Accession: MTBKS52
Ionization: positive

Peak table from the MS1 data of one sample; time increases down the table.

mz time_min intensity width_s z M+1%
609.189 4.58 4.8e1 4 1 49
302.216 4.59 5.0e1 3 - -
756.361 4.59 1.0e1 4 - -
159.966 4.60 9.1e0 3 - -
582.178 4.61 2.6e1 3 - -
163.138 4.62 4.2e1 3 - -
158.007 4.62 1.8e1 5 - -
107.071 4.62 1.5e1 2 - -
111.987 4.62 1.1e1 4 - -
437.990 4.63 3.4e1 2 - -
233.085 4.63 3.4e1 3 - -
141.965 4.63 2.9e1 5 - -
137.063 4.64 3.3e1 3 - -
671.184 4.65 2.6e1 4 - -
559.171 4.65 2.4e1 3 - -
175.082 4.65 9.1e0 5 - -
622.113 4.66 6.7e0 4 - -
148.051 4.68 4.3e1 4 - -
289.990 4.68 2.5e1 4 - -
145.932 4.68 6.1e0 3 - -
375.008 4.68 3.0e1 4 - -
360.224 4.68 2.1e1 4 - -
313.147 4.68 1.6e1 4 - -
565.149 4.69 4.3e1 6 1 43
110.019 4.69 1.3e1 11 - -
263.094 4.70 3.9e1 3 - -
596.179 4.70 3.5e1 4 - -
821.248 4.70 1.0e1 4 - -
465.129 4.71 3.0e1 3 - -
568.247 4.71 1.3e1 2 - -
130.969 4.72 4.7e1 4 - -
316.049 4.72 3.2e1 6 - -
374.149 4.73 1.7e1 4 - -
831.247 4.74 4.9e1 3 - -
438.003 4.74 2.6e1 4 - -
186.964 4.74 2.6e1 5 - -
736.391 4.74 1.9e1 5 - -
699.075 4.74 8.1e0 4 - -
153.019 4.74 7.1e0 4 - -
433.115 4.75 5.2e1 3 - -
115.964 4.75 1.2e1 3 - -
757.208 4.76 2.7e1 5 - -
117.939 4.77 6.9e0 4 - -
113.967 4.78 4.4e1 35 1 16
110.019 4.78 1.1e1 3 - -
787.233 4.79 2.9e1 3 - -
159.967 4.80 1.1e1 6 - -
855.146 4.83 4.1e1 3 - -
854.144 4.84 3.8e1 5 - -
1596.371 4.84 2.0e1 3 - -
679.097 4.84 1.4e1 4 - -
1236.334 4.85 2.3e1 3 - -
429.089 4.85 7.3e0 5 - -
1571.433 4.85 4.4e1 4 - -
195.072 4.85 2.7e1 2 - -
1625.337 4.85 2.0e1 5 - -
986.279 4.86 3.6e1 3 - -
1595.345 4.86 3.5e1 5 - -
1511.421 4.86 3.3e1 4 1 88
1756.492 4.86 2.7e1 3 - -
331.531 4.86 2.6e1 3 - -
1565.347 4.86 2.3e1 4 - -
515.121 4.86 1.4e1 4 - -
546.062 4.86 1.3e1 4 - -
829.139 4.86 1.0e1 5 - -
1266.366 4.87 5.0e1 4 - -
1267.391 4.87 1.5e1 4 - -
793.186 4.89 2.9e1 6 - -
785.213 4.89 2.5e1 4 - -
186.956 4.89 2.5e1 7 - -
782.679 4.89 2.1e1 4 - -
786.202 4.90 1.5e1 2 - -
177.059 4.90 3.1e1 6 - -
130.971 4.90 3.0e1 3 - -
525.139 4.90 2.6e1 4 - -
511.123 4.90 8.1e0 4 - -
851.282 4.92 1.9e1 2 - -
658.183 4.92 1.1e1 4 - -
130.014 4.92 7.1e0 5 - -
225.076 4.93 4.8e1 3 - -
186.961 4.93 2.8e1 5 - -
139.985 4.93 8.1e0 4 - -
100.505 4.94 6.1e0 6 - -
128.952 4.95 3.0e1 8 - -
273.169 4.95 1.9e1 5 - -
249.075 4.95 1.0e1 4 - -
578.163 4.96 2.8e1 4 - -
496.132 4.96 1.5e1 4 - -
355.121 4.97 5.1e1 4 - -
596.187 4.97 2.6e1 5 - -
111.020 4.98 4.0e1 14 - -
596.168 4.98 2.7e1 6 - -
114.975 4.99 9.5e0 8 - -
110.017 4.99 9.1e0 4 - -
128.956 5.01 3.4e1 4 - -
594.270 5.01 3.5e1 7 - -
141.961 5.01 3.5e1 10 - -
719.221 5.01 3.2e1 3 - -
209.158 5.02 5.1e1 4 - -
661.188 5.02 2.3e1 3 - -
115.966 5.02 1.0e1 13 - -
701.181 5.03 4.4e1 2 - -
561.172 5.04 1.8e1 2 - -
112.014 5.04 1.8e1 4 - -
757.187 5.04 1.0e1 6 - -
656.213 5.05 2.4e1 4 - -
589.200 5.06 3.4e1 3 1 42
611.175 5.06 1.9e1 8 - -
110.021 5.07 1.2e1 8 - -
380.227 5.07 9.0e0 4 - -
509.139 5.08 3.5e1 4 - -
100.509 5.08 1.0e1 3 - -
347.076 5.09 4.3e1 3 - -
463.148 5.09 1.5e1 3 - -
598.253 5.10 2.1e1 3 - -
479.119 5.10 1.4e1 3 - -
989.230 5.10 7.1e0 5 - -
169.979 5.12 1.5e1 4 - -
570.196 5.12 4.1e1 4 - -
141.961 5.12 3.7e1 11 - -
351.074 5.12 2.5e1 2 - -
112.018 5.12 1.7e1 5 - -
156.966 5.12 7.1e0 4 - -
186.960 5.14 2.9e1 8 - -
154.993 5.15 9.1e0 7 - -
758.252 5.15 7.1e0 5 - -
800.171 5.16 3.8e1 6 - -
949.188 5.16 7.1e0 5 - -
609.186 5.17 8.1e0 3 - -
588.329 5.17 4.4e1 3 - -
111.982 5.17 1.1e1 6 - -
156.974 5.17 1.1e1 5 - -
601.186 5.18 4.9e1 3 - -
656.213 5.18 1.3e1 5 - -
159.971 5.18 1.3e1 6 - -
477.292 5.19 4.2e1 2 - -
297.228 5.19 3.8e1 3 - -
503.191 5.19 2.6e1 4 - -
497.159 5.20 3.7e1 3 - -
191.146 5.22 4.7e1 3 - -
579.136 5.22 4.3e1 5 - -
371.212 5.22 4.0e1 2 - -
357.138 5.22 2.5e1 3 - -
417.269 5.22 1.7e1 2 - -
115.962 5.22 7.1e0 3 - -
351.080 5.23 3.0e1 3 - -
123.045 5.23 2.5e1 4 - -
401.171 5.23 3.4e1 3 - -
550.249 5.23 3.2e1 4 - -
892.181 5.24 3.3e1 4 - -
112.019 5.24 1.9e1 4 - -
169.976 5.24 1.3e1 5 - -
128.954 5.25 3.0e1 3 - -
401.164 5.27 2.9e1 5 - -
898.114 5.27 1.8e1 3 - -
1080.734 5.27 1.4e1 4 - -
110.017 5.27 1.1e1 5 - -
1531.310 5.28 5.2e1 4 1 55
1352.349 5.28 4.1e1 4 - -
158.004 5.28 1.4e1 5 - -
526.124 5.28 1.4e1 5 - -
452.012 5.28 9.1e0 3 - -
143.969 5.28 6.1e0 4 - -
592.062 5.28 4.2e1 4 - -
469.042 5.28 3.2e1 4 - -
332.084 5.28 2.5e1 2 - -
541.125 5.28 1.8e1 5 - -
522.266 5.29 3.1e1 4 - -
831.188 5.29 2.7e1 3 - -
1017.274 5.29 2.3e1 2 - -
1041.199 5.29 2.2e1 4 - -
1322.307 5.29 1.9e1 3 - -
636.056 5.29 1.8e1 4 - -
330.077 5.30 2.0e1 4 - -
1043.177 5.30 1.5e1 3 - -
999.234 5.30 1.4e1 4 - -
141.963 5.31 2.9e1 5 - -
509.143 5.31 2.5e1 5 - -
128.957 5.32 2.7e1 2 - -
416.276 5.34 4.1e1 6 - -
137.095 5.34 2.3e1 4 - -
393.195 5.34 3.9e1 3 - -
783.388 5.36 9.1e0 5 - -
158.006 5.39 1.9e1 5 - -
830.177 5.39 1.5e1 4 - -
520.244 5.39 5.0e1 9 - -
186.958 5.39 3.0e1 6 - -
520.233 5.40 4.2e1 5 - -
111.989 5.40 1.6e1 10 - -
867.287 5.41 1.3e1 8 - -
182.975 5.42 1.1e1 4 - -
112.963 5.42 1.0e1 3 - -
155.002 5.45 1.1e1 4 - -
771.218 5.45 2.6e1 5 - -
117.935 5.45 8.1e0 5 - -
741.210 5.47 3.8e1 6 - -
743.240 5.47 1.7e1 4 - -
863.233 5.47 1.0e1 4 - -
141.960 5.48 3.4e1 7 - -
509.148 5.48 2.5e1 4 - -
759.185 5.51 1.2e1 4 - -
546.037 5.51 1.1e1 4 - -
771.227 5.52 4.8e1 5 - -
714.217 5.52 4.2e1 3 - -
491.123 5.52 2.3e1 4 - -
964.278 5.52 1.7e1 3 - -
117.965 5.52 8.1e0 4 - -
609.281 5.53 1.8e1 4 - -
716.192 5.55 2.0e1 5 - -
463.126 5.55 1.2e1 5 - -
435.284 5.56 1.5e1 3 - -
802.235 5.56 5.0e1 4 - -
433.234 5.56 3.4e1 6 - -
171.991 5.56 1.0e1 4 - -
595.300 5.57 3.1e1 5 - -
112.959 5.57 1.6e1 4 - -
115.969 5.58 1.3e1 9 - -
110.024 5.59 1.4e1 3 - -
114.976 5.59 7.8e0 6 - -
417.157 5.59 7.1e0 3 - -
823.395 5.60 9.3e0 6 - -
184.987 5.60 7.1e0 4 - -
100.509 5.61 1.2e1 20 - -
468.242 5.62 2.2e1 5 - -
112.018 5.62 2.1e1 5 - -
491.130 5.62 8.4e0 4 - -
830.203 5.62 8.1e0 4 - -
509.152 5.63 1.0e1 4 - -
720.237 5.65 4.6e1 5 - -
297.229 5.65 1.3e1 3 - -
209.085 5.65 1.3e1 4 - -
207.071 5.65 6.7e0 3 - -
420.191 5.66 1.5e1 4 - -
177.053 5.66 7.1e0 3 - -
766.302 5.67 1.9e1 3 - -
158.006 5.67 1.6e1 5 - -
738.266 5.67 1.2e1 5 - -
859.196 5.68 2.5e1 3 - -
112.016 5.68 2.0e1 6 - -
113.966 5.69 5.3e1 87 - -
493.145 5.69 5.3e1 7 - -
739.205 5.69 3.4e1 3 - -
141.963 5.70 4.6e1 22 - -
741.207 5.70 4.2e1 8 - -
565.158 5.71 1.3e1 3 - -
112.964 5.72 1.2e1 5 - -
494.135 5.72 2.2e1 4 - -
211.099 5.72 1.1e1 7 - -
186.963 5.73 3.9e1 24 - -
171.992 5.74 1.1e1 6 - -
213.153 5.75 3.4e1 2 - -
112.020 5.75 1.9e1 7 - -
430.005 5.77 1.0e1 2 - -
111.520 5.77 6.1e0 5 - -
330.070 5.78 2.1e1 6 - -
110.018 5.78 1.4e1 8 - -
115.967 5.78 1.2e1 7 - -
580.146 5.79 5.0e1 6 - -
493.133 5.81 2.9e1 3 - -
388.166 5.81 1.0e1 4 - -
925.287 5.82 2.4e1 4 - -
111.986 5.83 1.9e1 8 - -
141.960 5.84 4.4e1 14 - -
154.994 5.84 1.6e1 9 - -
989.028 5.84 9.1e0 4 - -
121.031 5.88 3.8e1 4 - -
831.246 5.89 2.6e1 4 - -
1478.574 5.89 1.4e1 3 - -
115.970 5.90 1.6e1 5 - -
341.141 5.92 3.2e1 4 - -
527.166 5.92 2.2e1 5 - -
112.016 5.92 2.1e1 5 - -
169.972 5.93 1.3e1 4 - -
115.965 5.94 1.5e1 5 - -
741.205 5.94 2.8e1 3 - -
687.188 5.94 2.5e1 4 - -
367.117 5.94 1.1e1 3 - -
1705.150 5.95 4.1e1 4 - -
1472.261 5.95 8.1e0 4 - -
114.967 5.96 1.3e1 6 - -
112.956 5.96 1.2e1 5 - -
145.937 5.96 1.0e1 4 - -
100.509 5.97 1.4e1 7 - -
159.966 5.97 1.2e1 9 - -
211.139 5.98 3.8e1 4 - -
111.983 5.98 1.5e1 4 - -
1028.847 5.98 7.1e0 4 - -
128.954 5.99 4.6e1 40 - -
111.522 5.99 7.1e0 3 - -
115.969 6.01 1.6e1 9 - -
631.168 6.04 3.9e1 4 - -
186.959 6.04 3.5e1 4 - -
112.019 6.05 2.2e1 11 - -
141.964 6.06 3.8e1 6 - -
557.175 6.07 1.1e1 5 - -
765.224 6.08 1.2e1 3 - -
761.221 6.10 1.1e1 6 - -
207.072 6.11 1.8e1 6 - -
130.027 6.11 6.9e0 4 - -
331.084 6.11 2.8e1 4 - -
829.302 6.11 1.5e1 5 - -
110.019 6.12 2.0e1 14 - -
777.222 6.12 1.1e1 6 - -
111.983 6.13 1.7e1 5 - -
817.236 6.13 1.4e1 4 - -
139.993 6.13 1.2e1 4 - -
186.963 6.15 3.7e1 9 - -
827.215 6.16 9.1e0 5 - -
158.003 6.16 1.8e1 6 - -
159.970 6.17 1.4e1 3 - -
139.986 6.17 1.3e1 5 - -
114.973 6.18 1.2e1 3 - -
171.998 6.18 1.0e1 5 - -
145.930 6.21 9.1e0 4 - -
342.316 6.22 4.5e1 5 - -
207.068 6.22 6.1e0 5 - -
115.078 6.22 1.7e1 4 - -
643.169 6.22 1.6e1 3 - -
115.968 6.22 1.5e1 7 - -
117.944 6.22 1.1e1 8 - -
158.002 6.23 1.3e1 6 - -
111.518 6.23 8.1e0 3 - -
141.958 6.25 3.7e1 7 - -
316.165 6.25 3.1e1 4 - -
699.178 6.25 1.5e1 5 - -
112.018 6.27 2.2e1 9 - -
331.084 6.27 1.9e1 5 - -
527.160 6.27 9.1e0 3 - -
689.208 6.28 4.8e1 5 - -
399.211 6.29 1.8e1 4 - -
643.378 6.30 2.2e1 4 - -
161.131 6.30 1.3e1 7 - -
613.165 6.31 2.9e1 4 - -
179.145 6.31 2.5e1 3 - -
301.255 6.32 4.4e1 5 - -
283.252 6.32 1.9e1 5 - -
114.975 6.32 1.0e1 4 - -
457.111 6.32 2.6e1 5 - -
669.197 6.33 5.1e1 3 - -
112.014 6.33 2.2e1 4 - -
669.183 6.35 5.0e1 6 - -
115.965 6.35 1.2e1 17 - -
171.994 6.36 1.2e1 7 - -
100.511 6.37 1.3e1 12 - -
574.195 6.38 9.1e0 4 - -
600.331 6.38 2.3e1 3 - -
111.986 6.39 2.1e1 12 - -
186.959 6.41 3.5e1 7 - -
166.087 6.44 2.0e1 5 - -
159.965 6.47 1.6e1 7 - -
112.959 6.47 1.4e1 7 - -
315.232 6.47 1.0e1 5 - -
156.969 6.48 9.9e0 4 - -
405.117 6.49 1.5e1 6 - -
112.016 6.50 3.1e1 7 - -
158.003 6.50 2.4e1 5 - -
112.021 6.52 2.5e1 13 - -
128.954 6.53 4.9e1 30 - -
110.020 6.53 2.2e1 9 - -
149.954 6.53 7.1e0 4 - -
241.889 6.54 9.1e0 3 - -
145.941 6.56 9.1e0 8 - -
823.321 6.56 6.1e0 6 - -
186.959 6.57 3.9e1 6 - -
129.094 6.57 9.1e0 4 - -
186.962 6.58 3.8e1 4 - -
729.354 6.59 2.3e1 5 - -
115.969 6.59 1.7e1 3 - -
156.965 6.59 9.9e0 4 - -
568.331 6.60 1.0e1 4 - -
567.319 6.60 3.4e1 6 - -
159.969 6.60 1.6e1 4 - -
141.963 6.62 4.2e1 26 - -
111.983 6.62 1.7e1 4 - -
782.278 6.62 1.0e1 2 - -
271.211 6.63 2.0e1 5 - -
110.017 6.63 1.8e1 8 - -
800.291 6.65 3.0e1 4 - -
550.315 6.65 1.9e1 7 - -
102.020 6.65 7.1e0 4 - -
100.012 6.65 7.1e0 5 - -
117.945 6.66 1.2e1 7 - -
113.964 6.67 4.9e1 6 - -
110.020 6.71 2.3e1 13 - -
100.511 6.72 1.7e1 20 - -
111.985 6.76 2.2e1 5 - -
112.961 6.76 1.6e1 3 - -
647.196 6.77 1.1e1 4 - -
128.955 6.80 5.0e1 20 - -
114.972 6.80 1.8e1 5 - -
111.980 6.82 2.2e1 3 - -
117.937 6.82 1.0e1 14 - -
141.962 6.83 4.4e1 8 - -
115.969 6.85 1.8e1 10 - -
112.954 6.85 6.2e0 4 - -
182.966 6.86 1.1e1 6 - -
114.978 6.87 9.1e0 5 - -
130.006 6.87 6.1e0 4 - -
186.961 6.89 4.4e1 8 - -
158.005 6.92 1.9e1 6 - -
